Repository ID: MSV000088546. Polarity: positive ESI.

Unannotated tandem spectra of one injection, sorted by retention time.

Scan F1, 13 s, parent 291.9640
> 118.0865	999
> 175.1193	492
> 104.9925	366
> 96.9219	195
> 98.9189	178
> 177.0613	161
> 172.9801	126
> 120.0035	114
> 80.9480	63
> 164.0295	62
> 177.0251	61
> 119.0897	49
> 60.0561	48
> 176.1227	48
> 116.0710	41
> 90.9766	36
> 70.0655	22
> 82.9451	17

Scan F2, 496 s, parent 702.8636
> 226.9517	999
> 158.9643	693
> 90.9768	493
> 362.9276	95
> 263.8003	69
> 403.6921	67
> 118.8545	65
> 392.4368	59
> 75.9316	58
> 368.8362	58
> 233.9033	56
> 69.0917	45

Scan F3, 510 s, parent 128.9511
> 87.0042	999
> 113.9639	690
> 77.9990	113
> 96.0094	90
> 86.0065	67
> 111.9686	46
> 88.9527	28
> 97.0077	16
> 72.9374	11
